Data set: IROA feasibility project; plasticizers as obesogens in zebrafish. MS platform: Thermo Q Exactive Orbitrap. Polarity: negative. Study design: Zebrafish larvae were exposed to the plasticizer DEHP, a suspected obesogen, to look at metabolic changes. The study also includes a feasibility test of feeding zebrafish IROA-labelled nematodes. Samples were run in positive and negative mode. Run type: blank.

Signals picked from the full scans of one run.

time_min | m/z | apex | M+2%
0.14 | 174.828 | 4.6e3 | -
0.14 | 368.903 | 8.9e3 | -
0.15 | 103.014 | 2.5e4 | -
0.15 | 92.007 | 2.2e4 | -
0.15 | 100.988 | 1.6e4 | -
0.15 | 168.836 | 1.2e4 | -
0.15 | 262.913 | 8.3e3 | -
0.15 | 316.855 | 1.7e4 | -
0.15 | 290.861 | 1.3e4 | -
0.15 | 172.831 | 1.2e4 | -
0.16 | 187.861 | 2.1e4 | -
0.16 | 174.004 | 6.2e3 | -
0.18 | 132.030 | 2.0e4 | -
0.18 | 260.917 | 7.2e3 | -
0.18 | 251.876 | 1.0e4 | -
0.18 | 209.834 | 9.5e3 | -
0.18 | 182.988 | 7.0e3 | -
0.19 | 101.007 | 8.2e3 | -
0.19 | 261.904 | 6.1e3 | -
0.19 | 350.893 | 1.7e4 | -
0.19 | 89.076 | 1.3e4 | -
0.20 | 88.899 | 1.3e4 | -
0.20 | 223.798 | 6.1e3 | -
0.20 | 334.825 | 4.9e3 | -
0.21 | 317.896 | 1.0e4 | -
0.21 | 345.883 | 9.4e3 | -
0.21 | 326.892 | 8.0e3 | -
0.21 | 115.015 | 4.5e3 | -
0.22 | 78.958 | 1.3e4 | -
0.22 | 264.882 | 1.1e4 | -
0.22 | 422.822 | 6.7e3 | -
0.23 | 103.999 | 4.5e3 | -
0.24 | 360.844 | 7.7e3 | -
0.24 | 84.990 | 3.1e4 | -
0.25 | 88.901 | 1.8e4 | -
0.25 | 266.945 | 7.8e3 | -
0.25 | 89.075 | 3.8e4 | -
0.26 | 133.014 | 8.0e3 | -
0.26 | 287.830 | 7.6e3 | -
0.26 | 88.899 | 3.6e4 | -
